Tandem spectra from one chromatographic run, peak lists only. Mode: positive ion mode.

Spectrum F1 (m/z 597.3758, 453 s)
597.375:999 535.341:28 536.348:26 595.384:20 595.275:17 555.311:17 595.319:16 594.315:16 144.057:15 133.062:14 570.182:13 89.030:13 577.365:12 561.377:12 594.408:12 594.467:11 568.193:11 569.312:11 109.078:11 333.187:10 377.211:9 569.194:8

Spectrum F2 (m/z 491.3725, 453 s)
97.074:999 95.057:580 123.091:410 111.092:351 83.057:293 151.130:222 109.074:211 125.106:200 137.110:180 375.389:176 457.362:158 488.333:154 489.326:139 425.335:129 488.421:119 428.349:113 147.095:109 69.036:100 223.153:98 393.410:93 489.401:93 489.840:92 454.333:91 85.074:90 112.094:90 453.327:90 121.078:88 81.040:83

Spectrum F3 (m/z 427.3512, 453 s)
205.177:999 109.076:613 121.077:573 427.352:567 149.111:535 135.094:490 153.069:395 107.059:326 95.057:316 231.197:291 203.160:279 137.110:277 217.177:277 123.092:272 163.127:244 175.128:240 133.076:208 119.061:201 206.181:198 147.094:173 303.222:170 331.255:166 209.136:164 191.161:147 161.111:146 167.086:132 97.073:129 223.153:125

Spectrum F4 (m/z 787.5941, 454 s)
787.595:999 184.055:6 785.526:5

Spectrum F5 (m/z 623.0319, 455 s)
623.032:999 540.004:830 477.986:273 558.015:254 393.962:174 475.991:166 455.982:133 415.966:110 413.971:98 541.006:97 331.946:77 351.952:55 289.931:45 457.979:44 353.947:43

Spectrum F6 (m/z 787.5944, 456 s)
787.594:999

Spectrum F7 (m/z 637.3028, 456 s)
595.255:999 637.302:911 550.256:549 596.257:375 551.262:266 597.261:85 552.264:52 478.229:34 477.224:28 463.209:23 533.256:20 500.216:19 634.424:19 598.260:16 635.431:14 536.235:14 553.271:14 535.228:13 521.215:13 549.249:12 635.254:12 464.213:12 435.215:11 533.321:11

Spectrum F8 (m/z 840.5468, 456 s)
840.547:999 611.464:109 837.492:66 612.466:60 838.497:54 317.236:48 838.563:27 313.263:26 629.517:24 613.480:19 838.065:19 166.069:19 188.084:17 391.278:15 373.230:15 133.061:14 630.521:12 539.287:12 184.054:12 599.261:11 177.092:11 144.057:10 239.219:10 837.614:8 318.245:8 89.031:7 374.234:7 210.102:7

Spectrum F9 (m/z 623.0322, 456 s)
623.032:999 540.004:829 477.986:310 558.016:269 475.989:192 393.964:190 455.982:156 415.968:105 413.972:104 541.008:90 331.945:77 351.951:76 289.932:62 457.979:50 478.980:37 353.948:37 269.924:35

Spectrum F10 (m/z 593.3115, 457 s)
593.311:999 533.253:511 550.256:354 534.256:205 551.260:189 477.228:53 535.257:50 463.209:47 552.264:42 478.232:42 461.230:37 435.214:26 460.221:25 521.217:24 523.264:24 450.235:24 548.238:24 449.230:22 447.215:20 464.208:19 522.257:18 462.233:17 505.219:15 591.298:12 536.252:11 535.338:11 549.246:11 448.217:10

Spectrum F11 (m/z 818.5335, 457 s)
818.533:999 313.263:29 259.192:24 816.559:22 133.062:19 166.070:15 89.031:13 589.481:13 333.233:12 184.055:12 816.053:12 144.055:11 590.489:10 815.496:10 314.269:8 241.180:7 177.094:6 111.090:6 188.085:6 539.283:6 816.489:5

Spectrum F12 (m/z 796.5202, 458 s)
796.520:999 794.041:23 133.063:20 794.546:19 188.085:11 177.093:10 166.070:10 89.031:8 421.234:6 210.099:5 333.180:5

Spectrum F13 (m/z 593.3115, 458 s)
593.312:999 533.251:550 550.257:476 534.255:190 551.263:152 535.260:82 477.223:76 478.226:65 463.210:59 567.253:59 549.245:58 552.264:48 548.240:46 464.207:44 435.213:41 142.913:40 461.228:39 591.294:38 505.221:37 449.227:33 590.395:32 522.257:32 535.336:31 591.406:31 318.199:28 479.239:27 591.357:27 523.267:26

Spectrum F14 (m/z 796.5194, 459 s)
796.518:999 133.062:23 794.543:20 794.037:18 177.093:16 166.069:14 89.030:11 144.055:10 184.054:10 188.087:10 377.202:10 221.121:7 793.516:7 793.555:7 793.626:6

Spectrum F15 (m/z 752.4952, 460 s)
752.492:999 133.063:19 750.520:15 177.093:14 750.010:14 144.053:13 166.070:11 89.031:10 188.085:8 377.205:6

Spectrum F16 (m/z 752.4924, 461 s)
752.492:999 133.062:16 177.093:15 166.070:14 750.516:11 89.031:11 750.020:10 144.055:8

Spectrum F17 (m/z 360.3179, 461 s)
105.043:999 360.318:342 122.072:166 106.046:93 256.250:60 103.027:28 123.075:22 109.074:13 79.023:12 71.054:11 257.247:11 95.056:11

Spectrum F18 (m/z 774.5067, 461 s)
774.506:999 772.507:38 184.054:26 771.499:23 177.094:14 166.068:14 772.608:14 759.537:12 133.064:11 772.433:11 760.542:11 771.448:11 730.461:10 89.032:10 772.030:9 708.460:9 105.042:9 164.034:9 286.259:9 730.974:9 95.057:8 690.419:8 371.086:8 380.309:7 771.382:7 144.053:7 771.843:7 179.092:7

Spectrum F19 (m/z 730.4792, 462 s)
730.479:999 133.062:14 177.092:13 144.055:10 728.494:8 89.031:7

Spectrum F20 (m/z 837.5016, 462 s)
837.502:999 349.190:73 661.465:56 581.258:35 511.283:33 662.469:27 834.630:17 752.994:17 350.196:16 835.631:14 752.490:14 405.217:11 313.260:10 582.264:10 753.493:10 805.480:10 703.482:9 277.165:8 184.052:7 539.294:7 314.264:7 806.484:7 236.136:6 611.469:6 283.189:6 317.160:5 834.573:5

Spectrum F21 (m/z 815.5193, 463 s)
277.167:999 589.446:630 313.263:403 590.448:308 351.208:261 730.477:212 249.171:186 730.979:178 278.171:157 137.037:110 731.484:65 314.264:65 352.209:63 591.450:50 231.159:43 184.055:39 203.163:39 295.177:39 591.494:33 279.175:25 621.475:25 299.050:25 250.175:22 111.018:21 731.988:19 239.221:17 204.166:16 232.160:15

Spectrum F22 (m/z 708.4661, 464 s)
708.465:999 89.031:13 177.094:13 144.055:10 706.489:9 133.062:9 166.069:8 705.447:7 164.899:5

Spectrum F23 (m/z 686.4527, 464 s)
686.452:999 89.031:11 133.062:11 166.069:9 684.468:7 144.053:7 683.451:6 177.091:5

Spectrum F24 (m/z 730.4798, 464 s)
730.478:999 164.900:48 728.520:45 727.475:44 728.491:42 686.462:35 700.472:29 728.804:28 728.399:27 142.915:27 664.937:26 304.826:26 664.446:26 728.603:26 363.068:24 727.560:23 651.522:21 232.897:18 591.392:18 607.249:17 123.092:17 148.001:16 727.384:16 410.254:16 686.966:15 267.162:15 277.177:15 665.437:14

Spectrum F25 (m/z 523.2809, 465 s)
142.916:999 160.928:64 520.483:63 521.322:56 452.474:45 144.912:43 521.479:35 479.318:24 183.057:23 107.059:23 437.317:23 137.110:22 95.056:21 105.046:20 455.435:20

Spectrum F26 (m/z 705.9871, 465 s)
703.195:999 671.169:812 704.199:496 672.176:415 703.469:240 639.149:239 704.445:203 510.486:168 188.083:135 177.092:118 704.128:114 629.159:108 144.054:106 702.613:102 640.150:99 702.468:97 673.168:90 703.558:90 161.094:83 528.499:82 355.061:79 511.492:79 611.147:79 705.978:74 264.832:72 117.070:69 164.902:68 704.319:64

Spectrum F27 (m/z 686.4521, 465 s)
686.452:999 133.063:13 188.085:9 684.482:8 177.092:7 89.031:7 144.054:7 166.070:6

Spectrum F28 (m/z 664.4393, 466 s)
664.438:999 625.265:31 552.272:23 535.268:18 579.258:18 133.063:15 553.278:12 580.265:9 264.833:9 622.027:8 563.263:8 177.094:8 581.272:8 649.306:7 89.030:7 661.452:7 623.323:7 164.899:6 166.071:6 607.255:6 144.055:6 662.454:6 626.274:6 210.100:5

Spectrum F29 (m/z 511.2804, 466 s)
142.916:999 509.379:60 442.437:55 509.345:49 508.486:45 144.911:43 509.491:40 238.054:38 283.252:35 256.251:30 160.927:29 440.420:18 465.332:17 511.287:17 105.042:14 444.453:13 165.106:13 143.915:12 147.097:12 135.094:12 322.156:12 149.110:11 397.215:11

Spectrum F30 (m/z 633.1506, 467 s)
633.150:999 357.060:76 355.061:39 356.061:35 223.048:30 299.052:22 358.060:21 301.050:20 284.998:19 286.995:16 225.042:15 300.051:14 361.019:14 373.091:14 224.048:12 285.999:9 431.081:8 372.095:8 359.059:8 359.021:8 281.039:7 268.984:7 227.025:7 266.986:7 371.095:7 283.037:7 73.016:7 360.021:6

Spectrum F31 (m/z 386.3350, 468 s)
105.043:999 386.334:376 122.072:219 106.047:107 225.027:58 148.053:48 204.121:30 103.027:27 223.047:25 190.105:24 135.092:23 299.051:21 123.075:20 232.156:17 95.057:17 207.016:16 218.138:15 79.023:14 121.076:13 93.042:13 83.056:12 109.075:12 247.227:11 120.056:11 107.061:10

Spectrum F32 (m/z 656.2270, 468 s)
355.061:999 356.062:488 223.047:417 284.996:331 371.093:236 357.059:230 299.049:221 628.268:213 359.018:170 625.225:166 654.433:126 285.996:124 373.082:117 629.270:116 266.987:114 653.240:95 239.080:92 627.218:92 372.092:91 281.040:84 429.084:81 167.032:77 620.416:76 542.230:76 653.306:74 300.051:72 527.210:72 164.900:71

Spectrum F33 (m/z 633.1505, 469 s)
633.151:999 357.060:61 355.062:30 356.062:26 223.048:25 301.050:20 284.998:19 299.051:19 225.041:18 286.996:17 358.060:17 300.051:14 361.019:13 224.049:13 373.092:11 285.998:10 283.037:9 268.983:8 227.026:8 359.021:7 281.039:7 266.986:7 431.081:7 226.031:6 372.094:6 73.016:6 360.021:6 282.041:6

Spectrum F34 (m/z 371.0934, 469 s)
284.998:999 266.986:520 299.050:363 268.967:267 285.999:230 73.016:213 281.039:153 286.996:130 283.020:107 267.987:106 149.023:103 355.062:92 300.051:89 303.009:81 167.035:80 301.048:60 269.966:58 91.029:58 225.028:54 250.954:51 265.007:50 169.015:35 151.002:33 282.041:33 270.961:30 284.020:28 356.063:22 278.963:22

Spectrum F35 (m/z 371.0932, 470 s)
284.998:999 266.986:471 299.051:408 268.967:267 73.016:224 285.998:179 281.039:175 286.996:154 267.986:119 283.019:107 167.035:101 300.052:98 303.009:94 149.023:91 91.029:73 355.061:70 269.966:64 225.027:58 265.007:49 301.048:48 169.015:46 250.955:46 151.002:44 282.038:38 284.019:34 270.964:33 147.044:27 251.954:22

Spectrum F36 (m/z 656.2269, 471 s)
355.062:999 223.048:471 567.285:406 653.326:368 299.051:336 371.095:313 284.998:299 356.062:297 566.281:288 357.060:270 225.028:198 239.079:188 359.021:188 285.999:159 467.102:154 149.023:135 429.083:132 301.047:123 300.055:121 167.037:118 266.987:117 549.280:102 372.094:97 653.438:92 568.286:90 281.040:89 652.323:84 142.916:76

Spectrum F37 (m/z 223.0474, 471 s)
208.995:999 190.982:656 207.016:645 208.015:103 209.996:97 191.982:92 210.991:91 169.013:73 151.003:56 189.005:51 192.980:43 73.016:35 196.958:34 214.971:31 136.985:19 91.029:19 132.990:18 118.972:17 162.950:17 198.973:17 180.961:17 194.979:16 178.947:16 164.965:13 197.961:12 154.998:11 212.987:10

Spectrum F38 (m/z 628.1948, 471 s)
355.061:999 299.052:464 223.048:460 284.998:372 356.063:344 225.028:241 359.020:230 357.059:178 281.039:160 371.093:160 300.051:135 266.986:134 285.998:99 301.049:92 224.049:87 341.008:85 429.081:80 360.021:79 73.016:77 297.070:70 149.023:69 373.079:65 372.094:60 167.035:59 286.997:58 207.016:48 361.017:47 303.009:42

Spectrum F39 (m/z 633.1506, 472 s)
633.150:999 357.061:91 356.062:48 223.048:42 355.061:38 299.051:30 301.048:26 284.999:25 286.997:23 358.062:23 225.043:21 361.019:21 631.466:19 373.092:16 300.052:15 224.047:14 227.025:14 598.397:14 554.419:13 285.997:10 283.034:10 226.031:10 266.986:10 268.982:10 343.009:10 371.092:9 281.039:8 359.054:8

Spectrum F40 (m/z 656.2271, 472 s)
567.285:999 653.320:884 355.061:554 566.286:262 223.047:261 654.307:218 577.448:211 568.281:206 565.285:200 284.999:187 357.063:164 371.092:159 299.050:147 352.182:146 164.901:132 547.268:130 225.029:121 356.058:113 578.448:110 149.113:105 577.381:104 536.408:103 654.424:100 213.918:99 653.523:97 653.481:95 637.442:92 297.075:89

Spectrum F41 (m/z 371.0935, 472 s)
284.998:999 299.050:454 266.986:431 268.965:366 285.997:254 73.016:235 281.037:190 286.996:172 283.015:120 267.987:93 167.034:83 149.023:77 225.027:74 269.971:74 303.015:57 265.007:54 74.018:52 301.048:50 355.062:50 357.057:49 300.050:48 150.023:44 105.045:43 184.872:42 284.017:41 282.034:40 135.093:39 169.016:37

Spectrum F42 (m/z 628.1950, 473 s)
355.061:999 223.048:507 299.050:412 284.997:391 356.064:328 225.027:234 371.092:210 359.021:186 357.059:176 300.052:127 281.040:114 224.048:103 266.984:102 285.998:87 301.048:84 372.095:83 73.016:82 297.070:79 429.083:75 341.009:67 207.015:64 360.020:64 286.993:62 373.080:61 149.023:52 430.085:51 361.020:50 167.036:48

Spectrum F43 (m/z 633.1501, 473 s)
633.150:999 357.058:83 223.047:39 356.061:29 355.059:25 554.415:25 225.044:22 284.999:21 299.051:20 286.994:20 301.048:19 358.058:17 300.051:15 361.017:15 73.016:13 285.998:12 555.423:12 631.069:11 373.091:10 360.019:10 224.049:10 281.042:10 630.740:9 227.023:9 631.413:8 601.243:8 167.036:8 268.980:8

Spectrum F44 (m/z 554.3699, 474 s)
554.369:999 142.915:91 144.054:10 551.535:10 552.546:9 177.093:9 551.268:9 89.031:7 551.624:7 551.373:7 133.064:6 377.210:5 552.458:5

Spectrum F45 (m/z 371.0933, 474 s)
284.998:999 266.988:484 299.048:361 268.963:253 73.017:189 281.037:171 285.997:126 167.035:117 300.049:97 250.949:88 149.022:83 267.988:78 283.024:72 303.012:62 169.018:54 355.057:54 282.032:52 270.967:47 284.017:47 91.032:42 184.867:42 207.015:40 168.040:39 132.987:38 287.000:38 225.026:37 278.955:34

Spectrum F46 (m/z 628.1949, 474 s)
355.061:999 223.047:435 299.051:350 284.997:317 356.062:309 371.093:233 357.059:211 359.019:205 225.028:193 281.039:160 224.049:132 300.049:113 285.998:93 266.987:89 429.084:80 360.016:77 73.016:76 341.009:72 297.071:72 149.022:69 167.035:67 286.997:65 625.036:64 373.085:61 361.021:60 91.027:55 358.059:48 301.047:44

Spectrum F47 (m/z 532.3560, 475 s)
532.356:999 507.271:19 530.469:13 177.093:9 133.061:9 435.250:7 89.031:5 461.238:5 144.056:5

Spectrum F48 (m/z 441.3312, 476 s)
441.329:999 109.075:227 439.349:144 135.094:125 163.128:125 149.110:117 121.076:106 167.032:96 95.056:94 83.055:85 105.042:85 341.008:67 359.020:67 219.154:65 147.092:63 275.253:59 177.146:57 350.327:57 93.043:53 107.058:51 243.119:50

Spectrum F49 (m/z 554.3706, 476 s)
554.370:999 142.915:459 552.545:146 551.259:123 552.266:111 551.632:96 551.537:86 551.445:68 552.448:66 299.051:66 355.059:62 551.384:60 284.996:55 160.926:54 145.082:50 144.917:48 223.051:46 356.072:36 373.091:35 371.095:33 483.333:32 159.096:31 229.070:30 395.228:30 552.405:29 511.275:28 552.353:27 226.029:27

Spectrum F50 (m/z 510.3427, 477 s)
510.342:999 142.916:52 467.345:40 508.486:18 468.341:12 508.451:11 256.247:8 144.055:7 177.093:7 89.032:6 283.252:6 133.063:6 198.056:6 508.232:6 507.332:5 442.432:5

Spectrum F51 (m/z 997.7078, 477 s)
997.708:999 549.354:12 994.666:11 142.921:9 673.297:9 373.214:9 436.240:8 994.733:8 994.539:8 109.074:7 134.062:7 633.155:7 479.014:6 916.701:6 716.591:6 674.316:6 168.082:6 184.877:6 313.260:6 493.278:6 808.409:6 599.278:6 993.703:6 633.317:6

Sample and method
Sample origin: Cyanobacteria
Instrument: maXis
Study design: Cyanobacteria crude extracts and solid-phase extraction (SPE) fractions were analysed by LC-MS/MS for molecular networking. The runs include extracts, fractions, pooled QC and methanol blanks, with no designed comparison between conditions.
Method: C18 reversed phase, ESI, maXis Q-TOF
Title: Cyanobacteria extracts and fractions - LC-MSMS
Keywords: Cyanobacteria
Accession: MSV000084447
